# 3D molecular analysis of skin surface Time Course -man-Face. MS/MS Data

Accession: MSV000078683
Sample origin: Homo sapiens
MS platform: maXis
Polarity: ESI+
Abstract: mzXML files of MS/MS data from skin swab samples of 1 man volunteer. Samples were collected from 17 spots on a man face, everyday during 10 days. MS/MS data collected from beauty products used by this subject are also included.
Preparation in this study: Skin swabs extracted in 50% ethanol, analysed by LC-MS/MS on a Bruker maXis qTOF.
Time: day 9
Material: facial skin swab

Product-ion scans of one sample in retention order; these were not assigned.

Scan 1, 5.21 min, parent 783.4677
111.040 0.26 / 199.982 0.22 / 233.030 0.21 / 240.255 0.14 / 315.006 0.21 / 325.222 0.18 / 334.072 0.12 / 335.190 0.20 / 338.961 0.16 / 343.217 0.26 / 362.928 0.25 / 479.221 0.15 / 503.234 0.17 / 529.343 0.19 / 608.042 0.19 / 608.342 0.32 / 622.378 0.23 / 639.344 0.17 / 643.720 0.16 / 657.084 0.19 / 672.309 0.18 / 695.989 0.21 / 709.400 0.23 / 712.723 0.27 / 717.892 0.15 / 718.068 0.20 / 734.410 0.18 / 744.075 0.15 / 766.131 0.18 / 778.166 0.18 / 779.427 0.26 / 780.324 0.19 / 781.311 0.16 / 781.350 0.13 / 781.465 0.31 / 783.465 1.00

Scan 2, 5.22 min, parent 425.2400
96.079 0.47 / 123.042 0.52 / 124.999 0.37 / 157.092 0.60 / 170.183 0.38 / 173.132 0.49 / 177.173 0.56 / 213.112 0.53 / 254.154 0.36 / 265.135 0.37 / 288.948 0.60 / 289.181 0.57 / 313.179 0.29 / 324.239 0.53 / 327.116 0.53 / 329.327 0.51 / 342.137 0.25 / 359.225 0.34 / 361.174 0.41 / 366.264 0.36 / 369.287 0.26 / 370.244 0.30 / 378.237 0.23 / 387.208 0.36 / 388.721 0.46 / 390.245 0.27 / 391.245 0.58 / 423.086 0.37 / 423.234 0.66 / 423.730 0.82 / 425.241 1.00

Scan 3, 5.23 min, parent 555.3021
134.908 0.22 / 164.116 0.26 / 184.963 0.04 / 195.137 0.36 / 283.121 0.24 / 288.927 0.26 / 295.210 0.28 / 311.195 0.30 / 312.232 0.32 / 313.203 0.19 / 326.109 0.26 / 341.163 0.25 / 341.210 0.28 / 342.115 0.12 / 344.900 0.31 / 351.213 0.26 / 354.754 0.22 / 367.221 0.26 / 387.220 0.30 / 400.248 0.24 / 422.202 0.20 / 423.139 0.29 / 475.116 0.26 / 487.183 0.26 / 494.365 0.21 / 518.320 0.25 / 539.257 0.25 / 539.327 0.26 / 544.298 0.28 / 551.154 0.23 / 552.814 0.30 / 553.282 0.17 / 553.324 0.39 / 555.301 1.00

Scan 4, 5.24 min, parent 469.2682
115.143 0.14 / 226.948 0.17 / 237.112 0.10 / 251.164 0.12 / 284.180 0.19 / 291.022 0.15 / 365.229 0.14 / 401.236 0.16 / 405.004 0.14 / 421.119 0.08 / 466.264 0.11 / 467.116 0.13 / 467.264 0.13 / 467.275 0.16 / 467.745 0.22 / 469.269 1.00

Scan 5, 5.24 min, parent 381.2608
114.057 0.80 / 158.960 1.00 / 182.097 0.90 / 197.073 0.22 / 232.781 0.39 / 268.092 0.61 / 270.230 0.57 / 290.859 0.41 / 299.193 0.59 / 311.192 0.84 / 313.207 0.65 / 321.371 0.14 / 326.044 0.80 / 333.187 0.84 / 333.192 0.59 / 333.208 0.96 / 335.178 0.92 / 340.773 0.29 / 348.175 0.82 / 364.077 0.61 / 375.212 0.84 / 375.918 0.55 / 379.213 0.88 / 379.243 0.88 / 379.701 0.69

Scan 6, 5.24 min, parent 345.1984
97.028 0.43 / 121.100 0.39 / 194.142 0.38 / 227.191 0.35 / 229.122 1.00 / 230.128 0.39 / 233.154 0.59 / 240.236 0.50 / 271.193 0.39 / 272.135 0.45 / 279.193 0.17 / 287.153 0.54 / 306.226 0.55 / 330.310 0.59 / 343.235 0.35 / 345.194 0.46

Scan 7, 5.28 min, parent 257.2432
95.093 0.77 / 105.067 0.55 / 109.093 0.61 / 116.938 0.15 / 121.094 0.18 / 123.122 0.71 / 125.093 0.53 / 151.108 0.77 / 169.040 0.56 / 204.183 0.66 / 215.247 0.45 / 217.111 0.69 / 219.209 1.00 / 219.237 0.27 / 221.192 0.69 / 222.188 0.55 / 239.146 0.32 / 242.258 0.37 / 255.164 0.87

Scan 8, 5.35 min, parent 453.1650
110.108 0.08 / 131.080 0.08 / 185.089 0.01 / 221.121 0.01 / 223.076 0.08 / 227.164 0.03 / 269.034 0.01 / 275.345 0.05 / 277.728 0.10 / 309.295 0.07 / 330.201 0.08 / 336.156 0.10 / 354.424 0.11 / 358.264 0.08 / 363.254 0.10 / 367.156 0.06 / 369.203 0.08 / 390.835 0.10 / 393.310 0.08 / 393.776 0.06 / 393.851 0.06 / 431.797 0.11 / 435.278 0.11 / 447.315 0.04 / 450.249 0.10 / 450.298 0.08 / 451.276 0.10 / 451.310 0.09 / 453.166 1.00

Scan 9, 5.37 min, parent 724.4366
117.870 0.08 / 199.166 0.09 / 233.157 0.08 / 241.911 0.10 / 283.171 0.14 / 339.217 0.11 / 341.151 0.09 / 360.252 0.12 / 370.091 0.11 / 407.190 0.13 / 425.102 0.10 / 429.896 0.10 / 432.169 0.08 / 437.195 1.00 / 438.195 0.46 / 439.193 0.11 / 485.335 0.16 / 526.288 0.11 / 591.329 0.11 / 605.277 0.10 / 632.172 0.13 / 675.387 0.09 / 676.712 0.14 / 688.394 0.26 / 697.854 0.08 / 699.069 0.09 / 700.390 0.12 / 706.080 0.10 / 721.094 0.19 / 721.412 0.13 / 721.421 0.08 / 721.960 0.12 / 722.179 0.14 / 722.448 0.09 / 722.778 0.09 / 722.880 0.11

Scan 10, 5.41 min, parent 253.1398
113.060 0.19 / 121.105 0.16 / 128.921 0.18 / 128.951 0.17 / 165.829 0.20 / 171.130 0.19 / 187.203 0.18 / 195.111 0.20 / 209.113 0.35 / 211.086 0.19 / 211.173 0.16 / 233.117 0.25 / 251.171 0.15 / 251.195 0.20 / 253.142 1.00

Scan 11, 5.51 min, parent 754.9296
90.932 0.46 / 199.167 0.44 / 309.187 0.49 / 311.125 0.40 / 311.195 0.42 / 314.864 0.42 / 335.157 0.64 / 338.243 0.74 / 341.159 0.42 / 343.091 0.50 / 344.316 0.54 / 374.214 0.45 / 381.184 0.37 / 385.201 0.47 / 437.194 0.36 / 438.089 0.44 / 447.260 0.36 / 457.274 0.45 / 530.035 0.37 / 570.563 0.47 / 621.419 0.44 / 657.007 0.56 / 691.219 0.53 / 737.687 0.32 / 740.446 0.46 / 745.763 0.44 / 750.669 0.41 / 751.932 0.62 / 752.440 1.00 / 753.421 0.55

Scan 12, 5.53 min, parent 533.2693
123.042 0.32 / 124.018 0.25 / 138.998 0.04 / 151.159 0.04 / 215.989 0.16 / 235.134 0.35 / 244.189 0.23 / 275.123 0.44 / 299.155 0.27 / 307.132 0.27 / 311.132 0.33 / 313.126 0.29 / 313.193 0.05 / 317.131 0.25 / 319.163 0.17 / 331.171 0.23 / 337.236 0.30 / 337.684 0.03 / 342.296 0.23 / 350.318 0.33 / 417.201 0.23 / 433.229 0.23 / 445.128 0.21 / 445.792 0.26 / 510.613 0.37 / 529.970 0.15 / 530.172 0.27 / 530.352 0.18 / 530.363 0.19 / 530.699 0.31 / 531.367 1.00

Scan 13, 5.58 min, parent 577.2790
142.943 0.31 / 144.931 0.17 / 217.135 0.12 / 226.118 0.13 / 229.145 0.15 / 233.145 0.12 / 249.109 0.13 / 263.132 0.12 / 277.143 0.12 / 278.172 0.15 / 291.192 0.12 / 301.186 0.12 / 303.200 0.12 / 307.153 0.19 / 309.278 0.23 / 310.066 0.14 / 311.041 0.15 / 311.128 1.00 / 311.209 0.14 / 312.128 0.22 / 312.161 0.13 / 313.130 0.12 / 316.162 0.13 / 329.132 0.14 / 329.164 0.13 / 337.099 0.21 / 361.199 0.14 / 363.216 0.12 / 367.103 0.12 / 390.052 0.14 / 445.250 0.12 / 459.221 0.15 / 482.253 0.13 / 484.721 0.17 / 554.964 0.14 / 575.330 0.23

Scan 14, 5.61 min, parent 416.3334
119.071 0.51 / 120.095 0.16 / 209.962 0.31 / 217.120 0.41 / 265.215 0.32 / 300.178 0.31 / 307.164 0.24 / 311.121 0.44 / 319.181 0.38 / 321.168 0.29 / 329.193 0.33 / 335.273 0.27 / 348.212 0.59 / 361.193 0.15 / 365.156 0.31 / 371.156 0.36 / 373.102 0.31 / 373.156 0.41 / 374.087 0.30 / 374.210 0.24 / 378.334 0.36 / 391.110 0.28 / 401.216 0.24 / 406.271 0.46 / 413.241 0.30 / 414.257 0.35 / 416.333 1.00

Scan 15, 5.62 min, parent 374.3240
154.946 0.09 / 184.793 0.13 / 206.076 0.10 / 255.231 0.36 / 256.230 0.07 / 257.142 0.08 / 261.182 0.25 / 265.166 0.13 / 279.120 0.07 / 282.284 0.08 / 315.179 0.09 / 331.229 0.09 / 335.141 0.17 / 337.141 0.16 / 337.280 0.13 / 353.188 0.09 / 354.180 0.08 / 356.284 0.09 / 357.194 0.08 / 358.263 0.10 / 368.866 0.05 / 369.176 0.08 / 371.704 0.15 / 372.316 0.09 / 372.426 0.10 / 374.326 1.00

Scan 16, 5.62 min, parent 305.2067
141.044 0.18 / 167.919 0.23 / 227.211 0.23 / 230.932 0.04 / 238.082 0.12 / 242.934 0.22 / 245.151 0.28 / 247.083 0.28 / 267.206 0.20 / 269.207 0.25 / 272.092 0.06 / 284.996 0.21 / 286.308 0.22 / 289.181 0.26 / 293.799 0.28 / 303.171 0.27 / 305.206 1.00

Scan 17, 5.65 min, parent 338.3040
200.150 0.13 / 209.187 0.15 / 217.138 0.09 / 229.106 0.16 / 244.040 0.12 / 260.071 0.04 / 264.250 0.15 / 268.189 0.18 / 275.124 0.16 / 275.200 0.17 / 293.134 0.09 / 293.202 0.13 / 295.199 0.14 / 299.176 0.05 / 321.249 0.09 / 334.657 0.13 / 338.306 1.00

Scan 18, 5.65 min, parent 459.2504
101.987 0.22 / 102.108 0.14 / 143.104 0.34 / 154.931 0.15 / 162.125 0.37 / 287.154 0.37 / 308.068 0.39 / 362.942 0.26 / 372.388 0.06 / 373.133 0.33 / 373.664 0.47 / 385.225 0.24 / 401.232 0.36 / 417.170 0.32 / 457.270 0.50 / 457.300 0.29 / 457.334 0.38 / 457.730 0.11 / 459.255 1.00

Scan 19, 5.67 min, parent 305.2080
105.069 0.12 / 110.102 0.13 / 122.088 0.10 / 137.008 0.09 / 161.946 0.04 / 165.091 0.06 / 173.127 0.13 / 192.101 0.08 / 203.180 0.02 / 243.269 0.09 / 263.142 0.08 / 263.310 0.04 / 277.182 0.07 / 277.208 0.06 / 303.164 0.08 / 303.194 0.08 / 303.294 0.07 / 305.210 1.00

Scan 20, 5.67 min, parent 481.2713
118.933 0.72 / 121.103 0.89 / 124.104 0.83 / 142.935 0.66 / 185.139 0.43 / 220.069 1.00 / 239.137 0.75 / 279.216 0.62 / 300.310 0.47 / 301.197 0.87 / 305.179 0.41 / 311.122 0.60 / 334.993 0.11 / 383.146 0.34 / 383.921 0.53 / 384.179 0.32 / 384.651 0.23 / 384.885 0.15 / 385.248 0.49 / 422.922 0.45 / 433.196 0.57 / 448.161 0.85 / 450.951 0.40 / 452.927 0.77 / 472.690 0.53 / 475.264 0.11 / 478.337 0.77 / 479.265 0.77

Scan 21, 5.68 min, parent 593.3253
123.042 0.83 / 135.001 0.64 / 135.114 0.46 / 140.044 0.57 / 193.085 0.42 / 197.085 0.57 / 205.012 0.58 / 227.197 0.45 / 275.118 0.54 / 276.132 0.59 / 277.132 0.41 / 291.121 0.57 / 291.148 0.49 / 299.149 0.54 / 305.165 0.57 / 312.137 1.00 / 318.190 0.58 / 329.204 0.90 / 342.207 0.61 / 351.187 0.52 / 362.173 0.41 / 392.951 0.49 / 398.268 0.57 / 422.231 0.54 / 438.736 0.68 / 448.220 0.61 / 453.223 0.64 / 507.278 0.42 / 527.047 0.78 / 536.073 0.42 / 557.297 0.81 / 569.984 0.54 / 590.382 0.68 / 591.277 0.52 / 591.328 0.68 / 591.654 0.62

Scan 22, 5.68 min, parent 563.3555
94.067 0.23 / 147.045 0.26 / 165.053 0.24 / 205.126 0.23 / 217.117 0.24 / 231.141 0.26 / 235.128 0.22 / 261.150 0.24 / 275.154 0.21 / 286.288 0.19 / 302.175 0.18 / 316.194 0.19 / 330.013 0.31 / 334.996 0.19 / 339.199 0.24 / 341.714 0.19 / 359.218 0.24 / 361.201 0.26 / 361.235 0.22 / 363.204 0.22 / 363.235 0.21 / 371.241 0.24 / 382.865 0.21 / 387.259 0.22 / 388.411 0.21 / 403.254 0.22 / 443.250 0.19 / 445.249 0.32 / 531.287 0.32 / 533.192 0.22 / 535.290 0.26 / 545.318 0.33 / 555.987 0.26 / 560.803 0.35 / 561.340 1.00 / 561.380 0.36

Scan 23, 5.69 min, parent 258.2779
129.000 0.11 / 159.116 0.09 / 192.184 0.12 / 197.031 0.16 / 200.925 0.12 / 214.923 0.14 / 242.723 0.19 / 256.271 0.15 / 258.279 1.00

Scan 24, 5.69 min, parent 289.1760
77.957 0.63 / 135.077 0.72 / 160.124 0.57 / 165.099 0.65 / 202.880 1.00 / 212.247 0.11 / 218.939 0.09 / 220.940 0.59 / 225.125 0.76 / 256.134 0.57 / 286.119 0.78 / 287.174 0.85 / 287.207 0.65 / 287.322 0.78

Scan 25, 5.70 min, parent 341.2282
151.020 0.03 / 163.090 0.19 / 184.882 0.03 / 193.046 0.14 / 205.981 0.02 / 211.170 0.18 / 223.188 0.18 / 227.116 0.22 / 263.129 0.13 / 281.245 0.14 / 282.278 0.13 / 289.117 0.08 / 294.280 0.14 / 294.905 0.29 / 295.151 0.19 / 299.168 0.23 / 299.293 0.05 / 300.165 0.07 / 301.159 0.13 / 317.175 0.18 / 318.179 0.25 / 325.186 0.20 / 338.301 0.05 / 339.154 0.11 / 339.195 0.21 / 339.253 1.00 / 341.223 0.29

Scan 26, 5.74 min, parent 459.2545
121.965 0.05 / 156.952 0.03 / 158.058 0.03 / 163.135 0.03 / 188.808 0.03 / 199.166 0.04 / 200.173 0.07 / 219.118 0.05 / 230.104 0.04 / 279.126 0.03 / 303.168 0.03 / 311.132 0.04 / 318.118 0.04 / 327.098 0.02 / 363.132 0.03 / 387.207 0.04 / 393.151 0.03 / 396.141 0.03 / 412.201 0.03 / 437.152 0.05 / 443.735 0.02 / 454.125 0.03 / 455.224 0.02 / 457.214 0.03 / 457.329 0.04 / 459.256 1.00

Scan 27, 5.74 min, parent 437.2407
118.029 0.06 / 133.088 0.06 / 155.144 0.04 / 183.159 0.07 / 188.108 0.06 / 199.166 0.10 / 228.097 0.05 / 243.101 0.06 / 251.085 0.04 / 265.166 0.05 / 269.086 0.04 / 274.972 0.06 / 275.196 0.05 / 299.200 0.03 / 300.899 0.04 / 301.207 0.05 / 324.285 0.04 / 325.135 0.05 / 333.751 0.07 / 337.119 0.05 / 367.235 0.04 / 394.120 0.03 / 396.137 0.04 / 403.243 0.05 / 409.353 0.07 / 416.325 0.04 / 430.143 0.03 / 435.260 0.05 / 437.241 1.00

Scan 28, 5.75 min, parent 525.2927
107.078 0.06 / 143.087 0.06 / 151.102 0.09 / 171.088 0.07 / 183.097 0.09 / 199.101 0.09 / 199.169 0.11 / 200.184 0.06 / 229.114 0.09 / 241.998 0.07 / 294.072 0.09 / 308.165 0.06 / 335.163 0.13 / 336.290 0.09 / 357.853 0.09 / 392.217 0.10 / 404.971 0.09 / 420.890 0.08 / 469.272 0.09 / 476.939 0.13 / 505.282 0.22 / 505.364 0.06 / 505.606 0.13 / 505.973 0.11 / 506.286 0.13 / 509.341 0.07 / 514.808 0.09 / 518.273 0.07 / 522.227 0.08 / 522.291 0.10 / 523.283 0.10 / 523.315 0.06 / 523.702 0.11 / 525.295 1.00

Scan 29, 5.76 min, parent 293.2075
95.042 0.04 / 121.067 0.05 / 129.043 0.07 / 135.932 0.04 / 146.167 0.04 / 157.951 0.03 / 159.961 0.05 / 163.927 0.06 / 165.045 0.05 / 169.908 0.05 / 181.823 0.04 / 183.076 0.03 / 185.136 0.03 / 194.225 0.05 / 195.070 0.06 / 201.129 0.05 / 217.196 0.04 / 226.945 0.04 / 231.210 0.04 / 248.224 0.05 / 255.125 0.05 / 259.212 0.07 / 263.135 0.04 / 269.063 0.04 / 272.907 0.06 / 275.157 0.03 / 275.199 0.18 / 277.220 0.05 / 284.730 0.06 / 285.019 0.04 / 291.127 0.04 / 291.192 0.26 / 293.209 1.00

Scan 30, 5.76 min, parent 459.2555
109.062 0.07 / 139.052 0.10 / 187.178 0.11 / 214.086 0.09 / 229.130 0.07 / 246.086 0.12 / 247.134 0.09 / 259.157 0.09 / 265.163 0.12 / 269.044 0.01 / 291.089 0.07 / 301.210 0.07 / 313.760 0.07 / 323.132 0.09 / 333.908 0.07 / 355.151 0.06 / 356.134 0.15 / 357.194 0.11 / 364.259 0.10 / 389.258 0.03 / 409.144 0.08 / 415.250 0.06 / 433.485 0.09 / 439.315 0.08 / 457.278 0.09 / 459.256 1.00

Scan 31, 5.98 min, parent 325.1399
88.002 0.09 / 122.147 0.05 / 142.940 0.16 / 144.810 0.02 / 247.093 0.07 / 254.097 0.08 / 255.126 0.05 / 257.848 0.10 / 264.169 0.05 / 267.271 0.05 / 273.130 0.03 / 282.207 0.11 / 285.174 0.08 / 286.301 0.07 / 310.307 0.08 / 323.186 0.05 / 325.141 1.00

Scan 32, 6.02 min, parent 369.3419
93.068 0.47 / 109.029 0.63 / 109.100 0.41 / 119.080 0.51 / 121.102 0.61 / 139.976 0.62 / 147.110 0.58 / 158.011 0.19 / 165.163 0.65 / 169.073 0.32 / 223.138 0.29 / 229.069 0.54 / 243.219 0.47 / 265.955 0.34 / 278.840 0.14 / 280.775 0.37 / 282.269 0.52 / 289.279 0.49 / 299.189 0.58 / 302.216 0.33 / 308.092 0.47 / 313.175 0.53 / 318.264 0.63 / 326.310 0.47 / 327.202 0.35 / 327.231 0.37 / 333.275 0.42 / 336.338 0.51 / 344.106 0.49 / 344.209 0.72 / 349.197 0.34 / 350.303 0.56 / 351.257 0.37 / 367.254 1.00 / 367.297 0.33

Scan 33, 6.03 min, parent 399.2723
105.067 0.49 / 133.092 0.52 / 149.135 0.57 / 183.143 0.43 / 237.170 0.38 / 243.123 0.35 / 251.199 0.32 / 265.179 0.40 / 285.134 0.38 / 294.147 0.37 / 295.914 0.05 / 296.298 0.26 / 297.290 0.37 / 331.196 0.59 / 337.130 0.25 / 337.156 0.56 / 355.140 0.36 / 356.151 0.52 / 357.146 1.00 / 358.153 0.52 / 358.218 0.14 / 359.156 0.32 / 379.278 0.36 / 383.277 0.38 / 385.244 0.29

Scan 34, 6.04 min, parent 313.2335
91.053 0.13 / 105.034 0.21 / 107.053 0.14 / 108.085 0.14 / 133.099 0.17 / 163.141 0.17 / 165.053 0.15 / 202.115 0.11 / 202.149 0.04 / 206.928 0.15 / 223.777 0.04 / 247.237 0.18 / 253.231 0.08 / 272.164 0.17 / 273.166 0.15 / 293.195 0.12 / 293.220 0.16 / 295.168 0.12 / 295.223 0.12 / 310.251 0.13 / 311.135 0.15 / 313.233 1.00

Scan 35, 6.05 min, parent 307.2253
179.063 0.47 / 201.162 0.29 / 220.065 0.43 / 225.066 0.30 / 259.160 0.40 / 281.098 0.35 / 289.211 0.24 / 291.188 0.34 / 305.207 1.00

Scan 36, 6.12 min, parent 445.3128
145.101 0.25 / 173.130 0.22 / 193.912 0.28 / 195.061 0.18 / 242.916 0.22 / 275.170 0.09 / 278.167 0.15 / 291.019 0.17 / 294.045 0.20 / 294.202 0.36 / 297.042 0.22 / 298.134 0.14 / 301.173 0.14 / 313.175 0.39 / 315.151 0.24 / 317.203 0.36 / 329.027 0.10 / 341.177 0.19 / 341.339 0.09 / 365.160 0.30 / 379.264 0.20 / 383.251 0.19 / 402.301 0.14 / 405.133 0.18 / 409.249 0.12 / 410.289 0.12 / 419.181 0.18 / 424.381 0.36 / 425.316 0.26 / 429.315 0.35 / 436.446 0.04 / 440.125 0.24 / 443.204 0.34 / 443.245 0.25 / 443.388 0.24 / 445.313 1.00

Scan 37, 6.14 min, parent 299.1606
111.121 0.06 / 115.845 0.10 / 121.100 0.06 / 135.121 0.07 / 145.879 0.03 / 153.076 0.01 / 153.133 0.06 / 191.183 0.11 / 206.081 0.10 / 209.193 0.13 / 227.205 0.07 / 228.224 0.02 / 230.904 0.07 / 257.238 0.07 / 275.254 0.08 / 277.907 0.04 / 282.282 0.07 / 283.221 0.07 / 284.222 0.08 / 297.237 0.25 / 297.371 0.01 / 299.161 1.00

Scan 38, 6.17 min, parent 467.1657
135.051 0.07 / 142.939 0.12 / 143.943 0.11 / 165.091 0.11 / 182.062 0.16 / 240.107 0.07 / 259.858 0.07 / 261.121 0.09 / 273.189 0.11 / 319.218 0.14 / 320.273 0.12 / 331.225 0.06 / 368.258 0.07 / 373.198 0.11 / 387.184 0.13 / 399.181 1.00 / 399.296 0.03 / 399.451 0.08 / 399.761 0.04 / 400.178 0.22 / 401.164 0.17 / 401.195 0.05 / 401.231 0.10 / 410.090 0.13 / 417.182 0.13 / 447.268 0.09 / 464.216 0.11 / 464.825 0.13 / 465.378 0.15

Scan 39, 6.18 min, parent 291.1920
123.117 0.11 / 160.149 0.14 / 191.145 0.15 / 233.093 0.15 / 233.254 0.03 / 257.196 0.07 / 271.167 0.09 / 271.226 0.07 / 273.206 0.11 / 288.210 0.08 / 289.154 0.11 / 291.191 1.00

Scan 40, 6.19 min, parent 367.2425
87.075 0.21 / 95.081 0.28 / 105.069 0.21 / 109.095 0.09 / 119.096 0.37 / 133.102 0.25 / 185.025 0.18 / 253.181 0.23 / 257.228 0.17 / 265.144 0.28 / 265.251 0.23 / 299.331 0.08 / 310.230 0.20 / 319.060 0.26 / 325.128 0.25 / 327.199 0.35 / 328.193 0.30 / 331.185 0.26 / 350.653 0.28 / 365.135 0.08 / 365.201 0.13 / 365.236 0.13 / 365.274 0.32 / 367.247 1.00
